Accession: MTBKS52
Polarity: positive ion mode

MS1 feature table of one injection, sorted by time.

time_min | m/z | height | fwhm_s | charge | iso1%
17.25 | 149.026 | 1.3e1 | 4 | - | -
17.26 | 226.952 | 3.1e1 | 4 | - | -
17.26 | 716.693 | 2.5e1 | 6 | - | -
17.26 | 103.958 | 2.5e1 | 6 | - | -
17.26 | 671.619 | 2.5e1 | 7 | - | -
17.26 | 111.019 | 1.4e1 | 7 | - | -
17.26 | 768.703 | 7.1e0 | 6 | - | -
17.27 | 724.697 | 2.2e1 | 5 | - | -
17.28 | 697.652 | 2.0e1 | 4 | - | -
17.28 | 391.285 | 1.9e1 | 5 | - | -
17.28 | 215.130 | 1.7e1 | 6 | - | -
17.28 | 733.674 | 1.4e1 | 5 | - | -
17.28 | 408.362 | 1.1e1 | 6 | - | -
17.28 | 616.577 | 3.9e1 | 3 | - | -
17.28 | 582.600 | 3.5e1 | 3 | - | -
17.28 | 612.623 | 2.6e1 | 4 | - | -
17.28 | 525.514 | 2.1e1 | 5 | - | -
17.28 | 740.683 | 1.4e1 | 9 | - | -
17.29 | 562.537 | 3.9e1 | 3 | - | -
17.29 | 644.604 | 3.4e1 | 8 | - | -
17.29 | 621.610 | 3.4e1 | 5 | - | -
17.29 | 655.576 | 2.8e1 | 3 | - | -
17.29 | 506.476 | 1.4e1 | 3 | - | -
17.30 | 538.530 | 3.9e1 | 8 | - | -
17.30 | 550.538 | 3.7e1 | 4 | - | -
17.30 | 568.587 | 3.2e1 | 5 | - | -
17.30 | 226.962 | 2.8e1 | 3 | - | -
17.30 | 537.511 | 2.4e1 | 6 | - | -
17.30 | 545.490 | 2.0e1 | 7 | - | -
17.30 | 105.956 | 1.3e1 | 8 | - | -
17.31 | 593.573 | 4.0e1 | 12 | - | -
17.31 | 595.588 | 3.2e1 | 7 | - | -
17.31 | 645.610 | 3.0e1 | 6 | - | -
17.31 | 598.630 | 1.9e1 | 4 | - | -
17.32 | 552.561 | 3.8e1 | 4 | - | -
17.32 | 536.516 | 3.7e1 | 10 | - | -
17.32 | 339.345 | 3.2e1 | 3 | - | -
17.32 | 103.962 | 2.5e1 | 7 | - | -
17.32 | 158.970 | 2.4e1 | 15 | - | -
17.32 | 553.559 | 2.4e1 | 5 | - | -
17.32 | 559.495 | 2.0e1 | 4 | - | -
17.32 | 102.089 | 1.9e1 | 3 | - | -
17.32 | 712.661 | 1.8e1 | 4 | - | -
17.32 | 414.285 | 1.2e1 | 4 | - | -
17.33 | 182.193 | 3.3e1 | 21 | - | -
17.33 | 635.637 | 3.1e1 | 6 | - | -
17.33 | 602.568 | 3.0e1 | 4 | - | -
17.33 | 534.506 | 2.6e1 | 3 | - | -
17.33 | 570.487 | 2.4e1 | 3 | - | -
17.33 | 217.110 | 2.2e1 | 3 | - | -
17.33 | 570.598 | 1.9e1 | 4 | - | -
17.33 | 549.521 | 1.8e1 | 4 | - | -
17.34 | 273.176 | 3.5e1 | 5 | - | -
17.34 | 619.592 | 3.1e1 | 5 | - | -
17.34 | 406.335 | 1.6e1 | 6 | - | -
17.34 | 495.469 | 1.1e1 | 5 | - | -
17.34 | 444.362 | 9.1e0 | 5 | - | -
17.34 | 678.664 | 3.4e1 | 4 | - | -
17.34 | 575.534 | 2.6e1 | 6 | - | -
17.34 | 572.521 | 2.2e1 | 17 | - | -
17.34 | 559.502 | 1.9e1 | 6 | - | -
17.34 | 112.090 | 1.4e1 | 4 | - | -
17.34 | 503.437 | 1.1e1 | 5 | - | -
17.35 | 673.647 | 2.4e1 | 4 | - | -
17.35 | 505.459 | 1.5e1 | 4 | - | -
17.35 | 585.508 | 1.4e1 | 4 | - | -
17.36 | 265.966 | 2.8e1 | 15 | - | -
17.36 | 531.415 | 2.6e1 | 4 | - | -
17.36 | 663.702 | 2.0e1 | 5 | - | -
17.36 | 698.638 | 1.7e1 | 3 | - | -
17.36 | 438.393 | 1.7e1 | 9 | - | -
17.36 | 583.483 | 1.6e1 | 4 | - | -
17.37 | 591.570 | 3.7e1 | 15 | - | -
17.37 | 579.576 | 3.5e1 | 4 | - | -
17.37 | 512.525 | 2.2e1 | 4 | - | -
17.37 | 355.287 | 2.1e1 | 7 | - | -
17.37 | 229.146 | 1.5e1 | 5 | - | -
17.38 | 588.555 | 3.1e1 | 5 | - | -
17.38 | 443.334 | 2.5e1 | 5 | - | -
17.38 | 352.363 | 2.0e1 | 5 | - | -
17.38 | 691.695 | 1.8e1 | 6 | - | -
17.38 | 752.754 | 1.5e1 | 5 | - | -
17.38 | 813.692 | 1.2e1 | 4 | - | -
17.39 | 690.664 | 3.0e1 | 6 | - | -
17.39 | 677.666 | 2.7e1 | 4 | - | -
17.39 | 730.709 | 2.3e1 | 9 | - | -
17.39 | 570.615 | 1.3e1 | 6 | - | -
17.39 | 590.570 | 3.5e1 | 5 | - | -
17.39 | 666.675 | 3.4e1 | 4 | - | -
17.39 | 551.538 | 2.4e1 | 4 | - | -
17.39 | 507.471 | 1.6e1 | 6 | - | -
17.39 | 452.396 | 1.4e1 | 4 | - | -
17.40 | 649.644 | 3.8e1 | 7 | - | -
17.40 | 609.629 | 3.0e1 | 3 | - | -
17.40 | 510.506 | 2.4e1 | 7 | - | -
17.40 | 523.509 | 2.1e1 | 5 | - | -
17.40 | 147.935 | 1.4e1 | 8 | - | -
17.41 | 616.589 | 3.9e1 | 5 | - | -
17.41 | 674.656 | 3.5e1 | 5 | - | -
17.41 | 554.564 | 3.3e1 | 4 | - | -
17.41 | 631.605 | 3.0e1 | 4 | - | -
17.41 | 508.486 | 2.3e1 | 4 | - | -
17.41 | 468.449 | 1.0e1 | 4 | - | -
17.42 | 615.564 | 3.3e1 | 6 | - | -
17.42 | 651.676 | 2.9e1 | 4 | - | -
17.42 | 533.473 | 2.1e1 | 4 | - | -
17.42 | 399.310 | 1.9e1 | 4 | - | -
17.43 | 629.580 | 3.1e1 | 8 | - | -
17.43 | 535.498 | 2.2e1 | 3 | - | -
17.43 | 124.093 | 1.2e1 | 3 | - | -
17.43 | 492.453 | 1.2e1 | 4 | - | -
17.43 | 770.726 | 1.1e1 | 4 | - | -
17.44 | 549.512 | 2.2e1 | 5 | - | -
17.44 | 745.641 | 1.4e1 | 5 | - | -
17.45 | 621.610 | 3.5e1 | 4 | - | -
17.45 | 589.537 | 3.2e1 | 4 | - | -
17.45 | 575.527 | 2.5e1 | 5 | - | -
17.45 | 443.344 | 2.8e1 | 8 | - | -
17.45 | 687.663 | 2.4e1 | 5 | - | -
17.45 | 750.807 | 9.2e0 | 4 | - | -
17.46 | 567.573 | 2.5e1 | 10 | - | -
17.46 | 736.733 | 2.4e1 | 3 | - | -
17.46 | 519.477 | 1.8e1 | 5 | - | -
17.46 | 517.448 | 1.2e1 | 4 | - | -
17.46 | 782.746 | 9.1e0 | 5 | - | -
17.47 | 633.625 | 3.5e1 | 3 | - | -
17.47 | 585.516 | 2.1e1 | 8 | - | -
17.47 | 158.968 | 2.1e1 | 11 | - | -
17.48 | 589.554 | 2.7e1 | 3 | - | -
17.48 | 654.598 | 2.6e1 | 6 | - | -
17.48 | 510.496 | 2.4e1 | 5 | - | -
17.48 | 521.489 | 2.1e1 | 5 | - | -
17.48 | 102.086 | 1.6e1 | 6 | - | -
17.48 | 105.955 | 1.1e1 | 4 | - | -
17.49 | 628.594 | 2.4e1 | 4 | - | -
17.49 | 814.680 | 1.4e1 | 3 | - | -
17.49 | 331.221 | 1.0e1 | 6 | - | -
17.49 | 773.660 | 7.1e0 | 5 | - | -
17.50 | 623.624 | 3.4e1 | 6 | - | -
17.50 | 687.651 | 2.8e1 | 4 | - | -
17.50 | 725.675 | 1.3e1 | 6 | - | -
17.50 | 619.594 | 3.5e1 | 8 | - | -
17.50 | 698.653 | 2.6e1 | 4 | - | -
17.51 | 576.564 | 3.4e1 | 5 | - | -
17.51 | 645.603 | 2.7e1 | 6 | - | -
17.51 | 102.094 | 2.4e1 | 8 | - | -
17.52 | 550.526 | 3.4e1 | 4 | - | -
17.52 | 568.576 | 3.3e1 | 9 | - | -
17.52 | 548.513 | 3.1e1 | 4 | - | -
17.52 | 668.627 | 3.0e1 | 4 | - | -
17.52 | 716.694 | 2.4e1 | 4 | - | -
17.52 | 601.560 | 2.4e1 | 6 | - | -
17.52 | 569.594 | 1.5e1 | 3 | - | -
17.53 | 607.588 | 3.5e1 | 5 | - | -
17.53 | 546.501 | 2.3e1 | 7 | - | -
17.53 | 551.532 | 2.3e1 | 4 | - | -
17.53 | 487.372 | 1.5e1 | 6 | - | -
17.54 | 650.653 | 3.9e1 | 6 | - | -
17.54 | 565.548 | 3.8e1 | 6 | - | -
17.54 | 607.604 | 3.6e1 | 3 | - | -
17.54 | 562.530 | 3.3e1 | 4 | - | -
17.54 | 612.594 | 2.8e1 | 5 | - | -
17.54 | 523.500 | 1.8e1 | 5 | - | -
17.54 | 496.490 | 1.5e1 | 4 | - | -
17.55 | 676.646 | 3.8e1 | 7 | - | -
17.55 | 674.662 | 3.5e1 | 4 | - | -
17.55 | 575.544 | 2.1e1 | 5 | - | -
17.55 | 528.557 | 1.5e1 | 4 | - | -
17.56 | 708.687 | 2.4e1 | 3 | - | -
17.56 | 124.090 | 1.3e1 | 5 | - | -
17.56 | 359.249 | 1.3e1 | 3 | - | -
17.56 | 182.196 | 3.9e1 | 11 | - | -
17.56 | 672.639 | 3.5e1 | 6 | - | -
17.56 | 577.548 | 3.1e1 | 5 | - | -
17.56 | 615.564 | 2.6e1 | 8 | - | -
17.56 | 587.535 | 2.4e1 | 9 | - | -
17.56 | 217.111 | 2.0e1 | 7 | - | -
17.56 | 758.701 | 1.4e1 | 4 | - | -
17.56 | 501.395 | 8.1e0 | 4 | - | -
17.57 | 128.145 | 3.1e1 | 3 | - | -
17.57 | 628.572 | 2.8e1 | 6 | - | -
17.57 | 703.659 | 2.0e1 | 4 | - | -
17.57 | 304.974 | 1.0e1 | 6 | - | -
17.58 | 664.665 | 3.4e1 | 3 | - | -
17.58 | 167.156 | 1.6e1 | 2 | - | -
17.59 | 522.507 | 2.8e1 | 5 | - | -
17.59 | 519.473 | 1.4e1 | 3 | - | -
17.59 | 143.156 | 1.4e1 | 3 | - | -
17.60 | 145.987 | 3.4e1 | 5 | - | -
17.60 | 651.654 | 2.8e1 | 3 | - | -
17.60 | 712.645 | 2.0e1 | 4 | - | -
17.60 | 112.090 | 1.8e1 | 7 | - | -
17.60 | 756.689 | 1.7e1 | 4 | - | -
17.61 | 145.993 | 3.4e1 | 5 | - | -
17.61 | 141.141 | 1.9e1 | 3 | - | -
17.61 | 157.084 | 1.1e1 | 3 | - | -
17.61 | 678.669 | 3.9e1 | 4 | - | -
17.61 | 690.659 | 2.8e1 | 4 | - | -
17.61 | 147.983 | 1.6e1 | 4 | - | -
17.61 | 776.735 | 1.2e1 | 6 | - | -
17.61 | 542.566 | 1.0e1 | 3 | - | -
17.62 | 676.668 | 3.4e1 | 8 | - | -
17.62 | 399.318 | 1.9e1 | 2 | - | -
17.62 | 762.740 | 1.5e1 | 5 | - | -
17.63 | 623.640 | 3.2e1 | 6 | - | -
17.63 | 574.526 | 3.0e1 | 9 | - | -
17.63 | 938.783 | 1.7e1 | 5 | - | -
17.64 | 621.617 | 3.8e1 | 4 | - | -
17.64 | 582.606 | 3.6e1 | 5 | - | -
17.64 | 802.811 | 2.8e1 | 5 | - | -
17.64 | 413.268 | 2.7e1 | 8 | - | -
17.64 | 520.497 | 2.4e1 | 3 | - | -
17.64 | 613.539 | 2.1e1 | 4 | - | -
17.64 | 560.512 | 2.1e1 | 4 | - | -
17.65 | 617.579 | 3.3e1 | 6 | - | -
17.65 | 540.561 | 2.9e1 | 7 | - | -
17.65 | 657.605 | 2.7e1 | 4 | - | -
17.65 | 605.898 | 1.9e1 | 4 | - | -
17.65 | 498.502 | 1.5e1 | 9 | - | -
17.66 | 624.627 | 3.7e1 | 6 | - | -
17.66 | 593.572 | 3.5e1 | 4 | - | -
17.66 | 469.927 | 3.2e1 | 4 | - | -
17.66 | 550.526 | 3.0e1 | 5 | - | -
17.66 | 601.536 | 2.8e1 | 4 | - | -
17.67 | 696.667 | 3.9e1 | 8 | - | -
17.67 | 644.615 | 3.4e1 | 5 | - | -
17.67 | 598.530 | 2.7e1 | 7 | - | -
17.67 | 571.506 | 1.7e1 | 5 | - | -
17.67 | 506.480 | 1.4e1 | 3 | - | -
17.67 | 530.462 | 1.1e1 | 6 | - | -
17.67 | 443.332 | 9.5e0 | 4 | - | -
17.67 | 610.636 | 4.0e1 | 5 | - | -
17.67 | 562.533 | 3.7e1 | 5 | - | -
17.67 | 563.542 | 3.3e1 | 3 | - | -
17.67 | 655.616 | 3.2e1 | 5 | - | -
17.67 | 524.511 | 2.7e1 | 9 | - | -
17.67 | 683.638 | 2.7e1 | 3 | - | -
17.67 | 670.610 | 2.5e1 | 7 | - | -
17.67 | 526.528 | 2.4e1 | 8 | - | -
17.67 | 709.672 | 2.3e1 | 5 | - | -
17.67 | 509.490 | 1.6e1 | 3 | - | -
17.68 | 704.671 | 3.7e1 | 3 | - | -
17.68 | 595.586 | 3.1e1 | 4 | - | -
17.68 | 702.858 | 2.8e1 | 6 | - | -
17.68 | 511.509 | 1.8e1 | 8 | - | -
17.68 | 102.092 | 1.5e1 | 3 | - | -
17.68 | 663.481 | 1.1e1 | 4 | - | -
17.69 | 682.660 | 3.0e1 | 5 | - | -
17.69 | 802.791 | 2.4e1 | 4 | - | -
17.69 | 545.495 | 1.6e1 | 9 | - | -
17.70 | 588.545 | 3.6e1 | 13 | - | -
17.70 | 607.604 | 3.3e1 | 4 | - | -
17.70 | 600.562 | 2.6e1 | 3 | - | -
17.70 | 684.633 | 2.6e1 | 8 | - | -
17.70 | 707.684 | 2.3e1 | 6 | - | -
17.70 | 530.852 | 2.3e1 | 6 | - | -
17.70 | 542.557 | 1.9e1 | 5 | - | -
17.70 | 242.921 | 1.2e1 | 3 | - | -
17.71 | 554.561 | 3.9e1 | 5 | - | -
17.71 | 666.681 | 3.2e1 | 5 | - | -
17.71 | 566.889 | 2.6e1 | 4 | - | -
17.71 | 506.468 | 1.6e1 | 5 | - | -
17.72 | 634.887 | 2.7e1 | 4 | - | -
17.72 | 685.636 | 2.5e1 | 5 | - | -
17.72 | 573.518 | 2.4e1 | 5 | - | -
17.72 | 582.596 | 3.8e1 | 4 | - | -
17.72 | 643.597 | 3.0e1 | 7 | - | -
17.72 | 600.542 | 2.8e1 | 6 | - | -
17.72 | 546.518 | 2.0e1 | 5 | - | -
17.72 | 541.442 | 1.3e1 | 3 | - | -
17.73 | 552.545 | 3.9e1 | 8 | - | -
17.73 | 579.565 | 3.5e1 | 5 | - | -
17.73 | 615.575 | 3.0e1 | 5 | - | -
17.73 | 574.535 | 2.9e1 | 8 | - | -
17.73 | 609.623 | 2.9e1 | 5 | - | -
17.73 | 710.675 | 2.7e1 | 6 | - | -
17.73 | 401.944 | 2.5e1 | 10 | - | -
17.74 | 686.653 | 3.8e1 | 6 | - | -
17.74 | 671.619 | 3.5e1 | 6 | - | -
17.74 | 631.598 | 3.5e1 | 9 | - | -
17.74 | 706.673 | 3.1e1 | 5 | - | -
17.74 | 720.719 | 1.9e1 | 4 | - | -
17.75 | 567.562 | 2.6e1 | 4 | - | -
17.75 | 565.546 | 2.4e1 | 4 | - | -
17.75 | 534.499 | 2.0e1 | 5 | - | -
17.75 | 147.942 | 1.0e1 | 3 | - | -
17.76 | 675.659 | 3.3e1 | 7 | - | -
17.77 | 536.522 | 3.5e1 | 3 | - | -
17.77 | 575.527 | 2.7e1 | 5 | - | -
17.77 | 547.501 | 2.4e1 | 8 | - | -
17.77 | 517.443 | 2.2e1 | 3 | - | -
17.77 | 528.549 | 1.6e1 | 3 | - | -
17.78 | 631.590 | 3.8e1 | 3 | - | -
17.78 | 538.542 | 3.7e1 | 2 | - | -
17.78 | 197.979 | 1.0e1 | 5 | - | -
17.78 | 173.082 | 9.1e0 | 6 | - | -
17.79 | 644.613 | 3.5e1 | 3 | - | -
17.80 | 598.625 | 2.9e1 | 4 | - | -
17.81 | 100.115 | 2.9e1 | 4 | - | -
17.81 | 721.588 | 1.8e1 | 5 | - | -
17.82 | 395.805 | 2.3e1 | 3 | - | -
17.82 | 716.566 | 1.1e1 | 5 | - | -
17.83 | 109.967 | 2.0e1 | 6 | - | -
17.83 | 240.892 | 3.7e1 | 4 | - | -
17.83 | 183.972 | 3.4e1 | 3 | - | -
17.83 | 426.794 | 2.0e1 | 4 | - | -
17.84 | 124.959 | 3.3e1 | 2 | - | -
17.84 | 163.994 | 2.2e1 | 4 | - | -
17.84 | 475.726 | 2.0e1 | 5 | - | -
17.84 | 127.968 | 1.8e1 | 9 | - | -
17.84 | 363.795 | 1.8e1 | 4 | - | -
17.84 | 108.968 | 1.5e1 | 5 | - | -
17.87 | 490.843 | 1.9e1 | 4 | - | -
17.88 | 370.841 | 3.8e1 | 4 | - | -
17.88 | 314.827 | 1.7e1 | 4 | - | -
17.88 | 371.822 | 1.5e1 | 3 | - | -
17.88 | 167.987 | 1.2e1 | 3 | - | -
17.88 | 428.772 | 1.2e1 | 5 | - | -
17.89 | 253.912 | 3.9e1 | 4 | - | -
17.89 | 133.931 | 3.7e1 | 3 | - | -
17.89 | 283.915 | 2.7e1 | 5 | - | -
17.89 | 166.990 | 1.8e1 | 3 | - | -
17.89 | 564.665 | 6.1e0 | 6 | - | -
17.90 | 293.862 | 3.1e1 | 5 | - | -
17.90 | 421.815 | 2.4e1 | 5 | - | -
17.90 | 487.746 | 2.0e1 | 4 | - | -
17.91 | 199.987 | 3.8e1 | 10 | - | -
17.92 | 420.801 | 3.6e1 | 4 | - | -
17.92 | 318.807 | 9.7e0 | 4 | - | -
17.93 | 571.671 | 5.1e0 | 4 | - | -
17.94 | 145.933 | 4.0e1 | 9 | - | -
17.94 | 299.914 | 3.5e1 | 8 | - | -
17.94 | 140.960 | 2.9e1 | 5 | - | -
17.94 | 176.979 | 1.8e1 | 3 | - | -
17.94 | 122.969 | 7.1e0 | 5 | - | -
17.94 | 144.988 | 2.7e1 | 7 | - | -
17.94 | 100.015 | 7.9e0 | 5 | - | -
17.94 | 236.941 | 6.1e0 | 7 | - | -
17.95 | 597.664 | 1.6e1 | 3 | - | -
17.95 | 125.472 | 1.3e1 | 6 | - | -
17.95 | 306.886 | 1.3e1 | 3 | - | -
17.96 | 110.521 | 3.5e1 | 9 | - | -
17.96 | 494.817 | 3.3e1 | 6 | - | -
17.96 | 109.023 | 2.0e1 | 10 | - | -
17.96 | 454.781 | 1.9e1 | 5 | - | -
17.96 | 127.454 | 1.6e1 | 5 | - | -
17.96 | 334.796 | 1.1e1 | 5 | - | -
17.97 | 158.006 | 2.2e1 | 5 | - | -
17.97 | 146.979 | 2.1e1 | 6 | - | -
17.97 | 488.782 | 7.1e0 | 3 | - | -
17.99 | 126.966 | 2.4e1 | 5 | - | -
17.99 | 129.961 | 1.7e1 | 6 | - | -
17.99 | 176.979 | 1.5e1 | 5 | - | -
17.99 | 642.655 | 1.3e1 | 5 | - | -
17.99 | 330.813 | 1.2e1 | 3 | - | -
17.99 | 141.900 | 8.1e0 | 4 | - | -
18.00 | 480.729 | 3.7e1 | 5 | - | -
18.00 | 131.974 | 2.4e1 | 13 | - | -
18.00 | 598.654 | 9.1e0 | 8 | - | -
18.00 | 102.507 | 8.1e0 | 6 | - | -
18.00 | 185.990 | 7.0e0 | 6 | - | -
18.00 | 260.879 | 2.8e1 | 4 | - | -
18.00 | 380.804 | 6.1e0 | 6 | - | -
18.00 | 278.901 | 6.1e0 | 3 | - | -
18.01 | 406.793 | 1.9e1 | 9 | - | -
18.01 | 454.799 | 1.3e1 | 5 | - | -
18.02 | 117.936 | 2.5e1 | 8 | - | -
18.02 | 509.724 | 2.3e1 | 6 | - | -
18.02 | 185.920 | 1.6e1 | 8 | - | -
18.03 | 143.965 | 3.4e1 | 9 | - | -
18.04 | 237.376 | 8.1e0 | 4 | - | -
18.04 | 130.004 | 6.1e0 | 4 | - | -
18.04 | 108.959 | 5.1e0 | 4 | - | -
18.05 | 183.989 | 2.5e1 | 9 | - | -
18.05 | 131.929 | 1.1e1 | 4 | - | -
18.06 | 256.899 | 2.5e1 | 3 | - | -
18.06 | 509.716 | 2.3e1 | 10 | - | -
18.06 | 671.663 | 8.1e0 | 3 | - | -
18.06 | 167.986 | 6.1e0 | 4 | - | -
18.07 | 146.980 | 1.3e1 | 6 | - | -
18.07 | 136.463 | 1.1e1 | 6 | - | -
18.07 | 595.658 | 7.1e0 | 5 | - | -
18.08 | 263.876 | 3.8e1 | 7 | - | -
18.08 | 129.956 | 1.0e1 | 4 | - | -
18.09 | 115.966 | 4.0e1 | 6 | - | -
18.09 | 225.895 | 8.1e0 | 4 | - | -
18.10 | 153.000 | 1.2e1 | 4 | - | -
18.10 | 110.521 | 1.2e1 | 5 | - | -
18.10 | 103.958 | 1.0e1 | 7 | - | -
18.11 | 184.991 | 2.9e1 | 7 | - | -
18.11 | 236.948 | 9.1e0 | 3 | - | -
18.11 | 595.636 | 4.1e0 | 5 | - | -
18.12 | 180.993 | 1.4e1 | 6 | - | -
18.13 | 241.883 | 2.6e1 | 5 | - | -
18.13 | 406.806 | 1.6e1 | 4 | - | -
18.14 | 108.964 | 9.1e0 | 5 | - | -
18.15 | 145.936 | 3.4e1 | 12 | - | -
18.15 | 100.510 | 1.9e1 | 5 | - | -
18.15 | 398.770 | 5.1e0 | 12 | - | -
18.15 | 403.820 | 4.1e0 | 4 | - | -
